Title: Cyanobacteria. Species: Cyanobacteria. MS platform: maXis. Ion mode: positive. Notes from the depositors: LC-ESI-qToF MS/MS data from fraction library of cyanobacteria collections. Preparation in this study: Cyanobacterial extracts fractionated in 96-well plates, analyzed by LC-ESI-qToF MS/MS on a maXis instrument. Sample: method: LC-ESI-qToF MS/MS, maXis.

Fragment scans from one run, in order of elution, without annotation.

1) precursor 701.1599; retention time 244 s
BEGIN PEAKS
Mz = 246.1370; I = 57
Mz = 290.0912; I = 73
Mz = 334.0836; I = 117
Mz = 343.1406; I = 62
Mz = 359.0838; I = 82
Mz = 361.0885; I = 72
Mz = 464.2365; I = 63
Mz = 545.5413; I = 57
Mz = 562.7974; I = 55
Mz = 563.1489; I = 82
Mz = 563.3546; I = 55
Mz = 573.3554; I = 70
Mz = 584.8133; I = 56
Mz = 607.1422; I = 359
Mz = 608.1457; I = 112
Mz = 608.6699; I = 65
Mz = 609.1432; I = 180
Mz = 610.1388; I = 73
Mz = 621.1730; I = 71
Mz = 642.0290; I = 56
Mz = 645.1157; I = 89
Mz = 647.1046; I = 71
Mz = 665.1830; I = 105
Mz = 665.4112; I = 60
Mz = 696.3405; I = 72
Mz = 697.3477; I = 208
Mz = 698.3510; I = 224
Mz = 701.1591; I = 1000
END PEAKS

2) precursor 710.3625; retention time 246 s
BEGIN PEAKS
Mz = 173.1348; I = 163
Mz = 232.1011; I = 100
Mz = 237.1619; I = 103
Mz = 241.0705; I = 118
Mz = 309.1492; I = 100
Mz = 314.2126; I = 96
Mz = 316.1914; I = 109
Mz = 347.2231; I = 98
Mz = 380.9531; I = 123
Mz = 383.2213; I = 112
Mz = 407.2685; I = 141
Mz = 430.2951; I = 100
Mz = 434.3299; I = 96
Mz = 465.2234; I = 103
Mz = 468.2333; I = 107
Mz = 482.2160; I = 308
Mz = 483.2090; I = 109
Mz = 488.2672; I = 96
Mz = 590.8260; I = 105
Mz = 591.3729; I = 114
Mz = 594.2853; I = 192
Mz = 611.3000; I = 152
Mz = 612.3141; I = 96
Mz = 646.1706; I = 98
Mz = 673.4034; I = 91
Mz = 692.3557; I = 114
Mz = 707.4411; I = 94
Mz = 710.3651; I = 1000
END PEAKS

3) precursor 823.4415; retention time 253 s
BEGIN PEAKS
Mz = 107.0858; I = 117
Mz = 175.1492; I = 298
Mz = 178.0322; I = 239
Mz = 183.0867; I = 115
Mz = 290.1202; I = 345
Mz = 408.2356; I = 166
Mz = 411.1949; I = 281
Mz = 412.1982; I = 139
Mz = 427.2488; I = 143
Mz = 492.2864; I = 149
Mz = 541.3011; I = 113
Mz = 587.3173; I = 482
Mz = 588.3101; I = 267
Mz = 589.3103; I = 124
Mz = 613.3651; I = 275
Mz = 619.3375; I = 141
Mz = 645.3961; I = 375
Mz = 646.3964; I = 132
Mz = 647.3385; I = 1000
Mz = 647.4174; I = 137
Mz = 648.3398; I = 516
Mz = 703.4033; I = 134
Mz = 705.4135; I = 537
Mz = 706.4203; I = 203
Mz = 707.4266; I = 143
Mz = 763.4213; I = 343
Mz = 764.4199; I = 275
Mz = 823.4406; I = 742
END PEAKS

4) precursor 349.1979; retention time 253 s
BEGIN PEAKS
Mz = 79.0978; I = 68
Mz = 105.0728; I = 87
Mz = 144.0191; I = 58
Mz = 164.1140; I = 69
Mz = 170.0557; I = 100
Mz = 174.0105; I = 76
Mz = 189.1279; I = 61
Mz = 194.8918; I = 58
Mz = 195.1781; I = 60
Mz = 203.1095; I = 97
Mz = 203.1776; I = 66
Mz = 228.1579; I = 66
Mz = 233.1362; I = 85
Mz = 246.9183; I = 72
Mz = 253.0040; I = 81
Mz = 264.1442; I = 64
Mz = 271.1277; I = 85
Mz = 293.9875; I = 82
Mz = 304.8563; I = 92
Mz = 307.9955; I = 76
Mz = 322.8120; I = 63
Mz = 323.1625; I = 64
Mz = 325.1441; I = 63
Mz = 337.1794; I = 66
Mz = 345.1271; I = 82
Mz = 347.1971; I = 58
Mz = 347.2578; I = 64
Mz = 349.1983; I = 1000
END PEAKS

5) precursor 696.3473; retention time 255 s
BEGIN PEAKS
Mz = 191.1530; I = 15
Mz = 221.0588; I = 18
Mz = 234.1185; I = 15
Mz = 335.2483; I = 15
Mz = 366.2842; I = 16
Mz = 383.1587; I = 17
Mz = 417.2372; I = 16
Mz = 424.8087; I = 18
Mz = 424.9125; I = 20
Mz = 463.1068; I = 18
Mz = 481.9846; I = 17
Mz = 482.2293; I = 29
Mz = 483.2282; I = 17
Mz = 484.2177; I = 21
Mz = 496.2400; I = 18
Mz = 498.2101; I = 51
Mz = 551.2656; I = 33
Mz = 552.2698; I = 20
Mz = 554.2425; I = 15
Mz = 567.7654; I = 16
Mz = 579.2628; I = 39
Mz = 597.2784; I = 92
Mz = 598.2776; I = 22
Mz = 624.3178; I = 18
Mz = 641.8517; I = 15
Mz = 646.3068; I = 17
Mz = 665.9753; I = 15
Mz = 696.3440; I = 1000
END PEAKS

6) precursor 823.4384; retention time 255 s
BEGIN PEAKS
Mz = 152.0151; I = 219
Mz = 175.1480; I = 420
Mz = 178.0333; I = 792
Mz = 185.1362; I = 266
Mz = 222.0577; I = 239
Mz = 290.1167; I = 158
Mz = 307.1852; I = 141
Mz = 314.1595; I = 221
Mz = 315.1548; I = 172
Mz = 408.2392; I = 172
Mz = 411.1953; I = 143
Mz = 426.2406; I = 377
Mz = 451.1978; I = 154
Mz = 492.2945; I = 167
Mz = 584.2881; I = 138
Mz = 587.3166; I = 355
Mz = 588.3214; I = 223
Mz = 645.3860; I = 145
Mz = 645.3974; I = 167
Mz = 646.3818; I = 152
Mz = 647.3362; I = 1000
Mz = 648.3391; I = 377
Mz = 649.3339; I = 292
Mz = 703.3878; I = 143
Mz = 705.4188; I = 205
Mz = 763.4219; I = 397
Mz = 764.4194; I = 270
Mz = 823.4470; I = 511
END PEAKS

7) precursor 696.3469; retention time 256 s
BEGIN PEAKS
Mz = 110.1055; I = 16
Mz = 113.1017; I = 16
Mz = 299.2110; I = 15
Mz = 307.9008; I = 15
Mz = 356.6639; I = 15
Mz = 383.1566; I = 21
Mz = 384.1786; I = 16
Mz = 385.1675; I = 16
Mz = 452.2513; I = 16
Mz = 482.2268; I = 23
Mz = 484.2088; I = 19
Mz = 485.1896; I = 22
Mz = 496.2412; I = 19
Mz = 498.2048; I = 40
Mz = 499.2162; I = 22
Mz = 546.7040; I = 18
Mz = 551.2656; I = 19
Mz = 556.8116; I = 16
Mz = 559.3882; I = 17
Mz = 597.2763; I = 125
Mz = 598.2834; I = 35
Mz = 599.2697; I = 14
Mz = 599.3049; I = 18
Mz = 607.1972; I = 15
Mz = 664.8562; I = 16
Mz = 667.3784; I = 15
Mz = 693.4617; I = 14
Mz = 696.3462; I = 1000
END PEAKS

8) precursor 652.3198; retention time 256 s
BEGIN PEAKS
Mz = 111.0830; I = 78
Mz = 129.0746; I = 89
Mz = 159.0479; I = 102
Mz = 161.1002; I = 79
Mz = 191.0513; I = 86
Mz = 243.1544; I = 73
Mz = 255.1705; I = 74
Mz = 260.0870; I = 74
Mz = 277.1618; I = 73
Mz = 283.2084; I = 74
Mz = 326.3615; I = 94
Mz = 362.1365; I = 74
Mz = 393.2088; I = 73
Mz = 438.1951; I = 134
Mz = 466.2194; I = 73
Mz = 481.2335; I = 76
Mz = 507.2458; I = 134
Mz = 516.8961; I = 89
Mz = 543.1219; I = 84
Mz = 553.2532; I = 188
Mz = 554.2614; I = 129
Mz = 555.2300; I = 73
Mz = 581.2850; I = 102
Mz = 584.8272; I = 84
Mz = 588.1531; I = 91
Mz = 626.6045; I = 76
Mz = 630.3567; I = 79
Mz = 652.3189; I = 1000
END PEAKS

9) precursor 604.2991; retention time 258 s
BEGIN PEAKS
Mz = 161.0594; I = 237
Mz = 174.9543; I = 60
Mz = 188.1492; I = 62
Mz = 203.1463; I = 51
Mz = 219.0600; I = 52
Mz = 248.1695; I = 82
Mz = 286.1841; I = 64
Mz = 291.1822; I = 63
Mz = 304.0645; I = 58
Mz = 335.2196; I = 69
Mz = 389.9717; I = 51
Mz = 426.2322; I = 206
Mz = 428.2455; I = 60
Mz = 432.7302; I = 52
Mz = 445.9544; I = 60
Mz = 454.2220; I = 72
Mz = 466.9292; I = 60
Mz = 472.2423; I = 53
Mz = 484.7376; I = 52
Mz = 485.9434; I = 55
Mz = 505.7174; I = 55
Mz = 517.2858; I = 53
Mz = 547.7940; I = 59
Mz = 574.2198; I = 63
Mz = 577.2811; I = 56
Mz = 601.3828; I = 67
Mz = 602.3179; I = 67
Mz = 604.2983; I = 1000
END PEAKS

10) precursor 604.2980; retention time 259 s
BEGIN PEAKS
Mz = 133.0645; I = 30
Mz = 133.0874; I = 29
Mz = 147.0878; I = 31
Mz = 160.0864; I = 30
Mz = 161.0596; I = 147
Mz = 248.1713; I = 39
Mz = 270.1809; I = 28
Mz = 274.1426; I = 44
Mz = 289.1852; I = 34
Mz = 292.2156; I = 29
Mz = 317.2007; I = 28
Mz = 320.2210; I = 31
Mz = 367.2224; I = 32
Mz = 379.1255; I = 39
Mz = 387.2370; I = 29
Mz = 404.2523; I = 37
Mz = 413.2752; I = 36
Mz = 426.2315; I = 41
Mz = 510.7293; I = 31
Mz = 527.2760; I = 56
Mz = 571.2982; I = 29
Mz = 572.5471; I = 30
Mz = 574.1722; I = 30
Mz = 576.7791; I = 33
Mz = 589.3030; I = 30
Mz = 601.2924; I = 33
Mz = 602.2943; I = 39
Mz = 604.2988; I = 1000
END PEAKS

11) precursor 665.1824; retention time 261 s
BEGIN PEAKS
Mz = 143.0390; I = 85
Mz = 149.1297; I = 156
Mz = 163.0971; I = 88
Mz = 201.0666; I = 85
Mz = 222.1581; I = 79
Mz = 290.0914; I = 140
Mz = 343.1849; I = 90
Mz = 359.0824; I = 143
Mz = 399.2032; I = 94
Mz = 405.0686; I = 121
Mz = 417.1198; I = 114
Mz = 426.2420; I = 107
Mz = 451.1223; I = 97
Mz = 460.2099; I = 116
Mz = 497.8484; I = 96
Mz = 505.1703; I = 110
Mz = 522.4136; I = 86
Mz = 559.7089; I = 97
Mz = 563.1503; I = 334
Mz = 565.1498; I = 175
Mz = 569.5269; I = 107
Mz = 607.1367; I = 379
Mz = 608.1462; I = 140
Mz = 609.1332; I = 346
Mz = 620.2689; I = 85
Mz = 661.8887; I = 85
Mz = 663.4196; I = 83
Mz = 665.1829; I = 1000
END PEAKS

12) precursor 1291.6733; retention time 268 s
BEGIN PEAKS
Mz = 604.3096; I = 44
Mz = 710.3602; I = 1000
Mz = 710.4584; I = 57
Mz = 711.3665; I = 478
Mz = 712.3640; I = 178
Mz = 712.4308; I = 43
Mz = 713.3647; I = 67
END PEAKS

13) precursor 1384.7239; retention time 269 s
BEGIN PEAKS
Mz = 604.2974; I = 66
Mz = 710.3677; I = 85
Mz = 803.4111; I = 1000
Mz = 804.4124; I = 500
Mz = 805.4168; I = 228
Mz = 806.4188; I = 66
END PEAKS

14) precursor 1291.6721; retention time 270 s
BEGIN PEAKS
Mz = 710.3624; I = 1000
Mz = 711.3665; I = 403
Mz = 712.3679; I = 105
END PEAKS

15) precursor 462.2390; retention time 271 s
BEGIN PEAKS
Mz = 91.0544; I = 63
Mz = 125.0922; I = 56
Mz = 146.0685; I = 59
Mz = 161.0561; I = 77
Mz = 167.0839; I = 66
Mz = 175.0886; I = 59
Mz = 175.1281; I = 73
Mz = 219.0865; I = 59
Mz = 228.8950; I = 55
Mz = 233.0815; I = 66
Mz = 253.0419; I = 59
Mz = 279.1936; I = 59
Mz = 290.1408; I = 63
Mz = 291.2059; I = 55
Mz = 311.1435; I = 55
Mz = 313.1408; I = 66
Mz = 350.6881; I = 56
Mz = 356.3012; I = 81
Mz = 358.1671; I = 113
Mz = 363.6724; I = 55
Mz = 378.2231; I = 76
Mz = 391.1508; I = 63
Mz = 418.9999; I = 61
Mz = 427.2164; I = 65
Mz = 431.1252; I = 58
Mz = 459.2549; I = 56
Mz = 459.2880; I = 58
Mz = 462.2397; I = 1000
END PEAKS

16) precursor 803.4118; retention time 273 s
BEGIN PEAKS
Mz = 159.9931; I = 45
Mz = 178.0317; I = 42
Mz = 281.1657; I = 47
Mz = 308.0580; I = 42
Mz = 478.2793; I = 51
Mz = 487.2206; I = 148
Mz = 488.2245; I = 82
Mz = 489.1999; I = 99
Mz = 490.2425; I = 55
Mz = 500.1689; I = 43
Mz = 531.1887; I = 54
Mz = 531.7485; I = 42
Mz = 566.2727; I = 53
Mz = 603.3516; I = 73
Mz = 604.2930; I = 133
Mz = 621.3770; I = 57
Mz = 627.7211; I = 48
Mz = 633.3289; I = 61
Mz = 636.3374; I = 48
Mz = 665.3542; I = 304
Mz = 666.3633; I = 91
Mz = 683.3685; I = 100
Mz = 684.3915; I = 45
Mz = 685.3937; I = 44
Mz = 725.3810; I = 60
Mz = 726.3842; I = 77
Mz = 744.4062; I = 65
Mz = 803.4115; I = 1000
END PEAKS

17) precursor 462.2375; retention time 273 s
BEGIN PEAKS
Mz = 118.0441; I = 82
Mz = 161.0585; I = 117
Mz = 165.0703; I = 87
Mz = 169.0732; I = 83
Mz = 195.1139; I = 78
Mz = 203.0554; I = 75
Mz = 209.0463; I = 96
Mz = 227.0587; I = 83
Mz = 229.1508; I = 77
Mz = 254.0527; I = 71
Mz = 259.1730; I = 89
Mz = 285.2453; I = 71
Mz = 291.8956; I = 92
Mz = 319.1602; I = 75
Mz = 344.1845; I = 82
Mz = 363.6707; I = 188
Mz = 393.2128; I = 80
Mz = 400.1498; I = 94
Mz = 412.1265; I = 82
Mz = 427.8993; I = 73
Mz = 431.1952; I = 77
Mz = 432.2396; I = 78
Mz = 433.2310; I = 122
Mz = 435.2217; I = 90
Mz = 459.2365; I = 83
Mz = 459.2664; I = 104
Mz = 460.2438; I = 73
Mz = 462.2371; I = 1000
END PEAKS

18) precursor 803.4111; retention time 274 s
BEGIN PEAKS
Mz = 103.0526; I = 92
Mz = 161.0625; I = 92
Mz = 178.0339; I = 137
Mz = 279.1573; I = 137
Mz = 427.2042; I = 105
Mz = 487.2225; I = 389
Mz = 488.2232; I = 108
Mz = 489.2113; I = 114
Mz = 547.2346; I = 114
Mz = 565.2684; I = 86
Mz = 568.2784; I = 95
Mz = 604.2892; I = 170
Mz = 604.3550; I = 213
Mz = 621.3712; I = 125
Mz = 625.3143; I = 158
Mz = 633.3385; I = 116
Mz = 656.3549; I = 106
Mz = 665.3550; I = 162
Mz = 667.3654; I = 108
Mz = 681.3762; I = 123
Mz = 683.3542; I = 112
Mz = 685.3610; I = 89
Mz = 689.3983; I = 97
Mz = 725.3842; I = 106
Mz = 738.8464; I = 100
Mz = 743.3890; I = 280
Mz = 801.3732; I = 116
Mz = 803.4058; I = 1000
END PEAKS

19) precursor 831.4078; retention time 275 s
BEGIN PEAKS
Mz = 108.0912; I = 78
Mz = 222.0512; I = 141
Mz = 304.1408; I = 102
Mz = 304.1824; I = 112
Mz = 462.2321; I = 78
Mz = 472.2946; I = 81
Mz = 478.2776; I = 91
Mz = 550.2860; I = 120
Mz = 557.2958; I = 84
Mz = 589.3398; I = 78
Mz = 601.2657; I = 120
Mz = 601.3167; I = 75
Mz = 604.2950; I = 80
Mz = 619.3240; I = 112
Mz = 633.3481; I = 78
Mz = 651.3417; I = 491
Mz = 652.3453; I = 182
Mz = 667.3389; I = 110
Mz = 668.3443; I = 105
Mz = 684.9544; I = 78
Mz = 711.3625; I = 144
Mz = 712.3703; I = 118
Mz = 713.3596; I = 192
Mz = 753.3721; I = 75
Mz = 771.3810; I = 158
Mz = 773.4161; I = 78
Mz = 793.0617; I = 77
Mz = 831.4036; I = 1000
END PEAKS

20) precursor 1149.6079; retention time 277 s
BEGIN PEAKS
Mz = 604.2971; I = 51
Mz = 605.2896; I = 51
Mz = 710.3614; I = 1000
Mz = 711.3624; I = 407
Mz = 712.3638; I = 116
END PEAKS

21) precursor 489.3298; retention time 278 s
BEGIN PEAKS
Mz = 151.0952; I = 68
Mz = 163.1226; I = 71
Mz = 166.0874; I = 166
Mz = 225.1734; I = 65
Mz = 238.2328; I = 65
Mz = 239.1307; I = 112
Mz = 277.1637; I = 71
Mz = 298.1347; I = 72
Mz = 317.1834; I = 122
Mz = 329.2711; I = 97
Mz = 346.2205; I = 411
Mz = 347.2259; I = 133
Mz = 363.2251; I = 165
Mz = 364.2383; I = 76
Mz = 366.6620; I = 71
Mz = 374.6512; I = 71
Mz = 375.2286; I = 132
Mz = 387.2279; I = 88
Mz = 407.6502; I = 65
Mz = 411.1875; I = 105
Mz = 433.7453; I = 66
Mz = 439.2091; I = 67
Mz = 441.7070; I = 73
Mz = 471.3157; I = 137
Mz = 474.2822; I = 68
Mz = 487.2317; I = 68
Mz = 487.3490; I = 84
Mz = 489.3307; I = 1000
END PEAKS

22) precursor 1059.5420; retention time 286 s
BEGIN PEAKS
Mz = 478.2321; I = 558
Mz = 479.2357; I = 157
Mz = 480.2318; I = 184
Mz = 481.2340; I = 64
Mz = 604.2991; I = 1000
Mz = 605.3008; I = 397
Mz = 606.3062; I = 92
END PEAKS

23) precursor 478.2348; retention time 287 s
BEGIN PEAKS
Mz = 434.2218; I = 5
Mz = 475.2222; I = 13
Mz = 475.7265; I = 17
Mz = 476.2235; I = 20
Mz = 476.7245; I = 10
Mz = 478.2351; I = 1000
END PEAKS

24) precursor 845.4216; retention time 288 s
BEGIN PEAKS
Mz = 178.0333; I = 103
Mz = 215.1831; I = 58
Mz = 222.0577; I = 60
Mz = 264.0983; I = 133
Mz = 370.0848; I = 58
Mz = 431.1654; I = 79
Mz = 478.2211; I = 115
Mz = 480.2332; I = 93
Mz = 529.2310; I = 117
Mz = 564.3123; I = 88
Mz = 565.3191; I = 132
Mz = 606.3314; I = 61
Mz = 619.3229; I = 73
Mz = 621.3641; I = 76
Mz = 622.3542; I = 65
Mz = 624.3331; I = 233
Mz = 665.3701; I = 81
Mz = 681.3943; I = 95
Mz = 682.3771; I = 58
Mz = 684.3527; I = 96
Mz = 707.3785; I = 76
Mz = 708.3763; I = 66
Mz = 725.3743; I = 247
Mz = 726.3854; I = 90
Mz = 742.4231; I = 58
Mz = 785.3937; I = 121
Mz = 786.4040; I = 91
Mz = 845.4194; I = 1000
END PEAKS

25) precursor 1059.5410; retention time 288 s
BEGIN PEAKS
Mz = 478.2322; I = 393
Mz = 479.2361; I = 111
Mz = 480.2285; I = 178
Mz = 604.2983; I = 1000
Mz = 605.3026; I = 264
Mz = 606.3055; I = 66
END PEAKS

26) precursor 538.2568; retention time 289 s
BEGIN PEAKS
Mz = 147.0834; I = 208
Mz = 161.0601; I = 809
Mz = 162.0631; I = 247
Mz = 171.1137; I = 156
Mz = 238.0885; I = 120
Mz = 274.1505; I = 122
Mz = 311.1929; I = 125
Mz = 330.1914; I = 160
Mz = 362.1514; I = 137
Mz = 368.1642; I = 127
Mz = 374.2094; I = 241
Mz = 392.2120; I = 183
Mz = 404.2578; I = 127
Mz = 411.1754; I = 133
Mz = 432.1976; I = 517
Mz = 438.1701; I = 523
Mz = 439.1761; I = 139
Mz = 440.1670; I = 176
Mz = 448.2146; I = 191
Mz = 460.2077; I = 120
Mz = 476.1929; I = 164
Mz = 494.2006; I = 764
Mz = 495.2031; I = 280
Mz = 496.1955; I = 222
Mz = 507.4918; I = 129
Mz = 535.2795; I = 154
Mz = 536.2725; I = 210
Mz = 538.2595; I = 1000
END PEAKS

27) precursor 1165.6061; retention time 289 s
BEGIN PEAKS
Mz = 452.2019; I = 56
Mz = 477.2268; I = 43
Mz = 710.3627; I = 1000
Mz = 711.3631; I = 444
Mz = 712.3657; I = 155
Mz = 713.3745; I = 53
END PEAKS

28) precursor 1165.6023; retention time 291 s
BEGIN PEAKS
Mz = 565.2868; I = 51
Mz = 710.3616; I = 1000
Mz = 711.3652; I = 394
Mz = 712.3728; I = 216
END PEAKS

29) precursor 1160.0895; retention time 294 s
BEGIN PEAKS
Mz = 456.2495; I = 46
Mz = 475.2230; I = 411
Mz = 475.7253; I = 302
Mz = 476.2221; I = 473
Mz = 476.7234; I = 154
Mz = 477.2256; I = 138
Mz = 477.7219; I = 59
Mz = 478.2308; I = 68
Mz = 702.8465; I = 200
Mz = 703.1437; I = 52
Mz = 703.3478; I = 144
Mz = 703.8475; I = 199
Mz = 704.3436; I = 152
Mz = 704.8374; I = 110
Mz = 705.3402; I = 87
Mz = 705.8447; I = 68
Mz = 710.3611; I = 1000
Mz = 711.3669; I = 192
Mz = 931.4734; I = 66
Mz = 932.9523; I = 64
END PEAKS

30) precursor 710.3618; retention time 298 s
BEGIN PEAKS
Mz = 179.0798; I = 21
Mz = 246.1460; I = 20
Mz = 258.1200; I = 24
Mz = 279.1469; I = 22
Mz = 284.0847; I = 29
Mz = 286.1093; I = 21
Mz = 350.2041; I = 38
Mz = 397.1788; I = 26
Mz = 399.1930; I = 28
Mz = 460.2053; I = 19
Mz = 492.3064; I = 20
Mz = 494.2033; I = 28
Mz = 496.2406; I = 56
Mz = 498.2068; I = 127
Mz = 498.2564; I = 64
Mz = 499.2082; I = 44
Mz = 499.2617; I = 48
Mz = 580.7433; I = 19
Mz = 593.2845; I = 49
Mz = 610.3058; I = 20
Mz = 611.2947; I = 28
Mz = 612.2947; I = 21
Mz = 613.2927; I = 20
Mz = 640.3575; I = 43
Mz = 641.3599; I = 24
Mz = 706.3239; I = 25
Mz = 708.3665; I = 19
Mz = 710.3608; I = 1000
END PEAKS
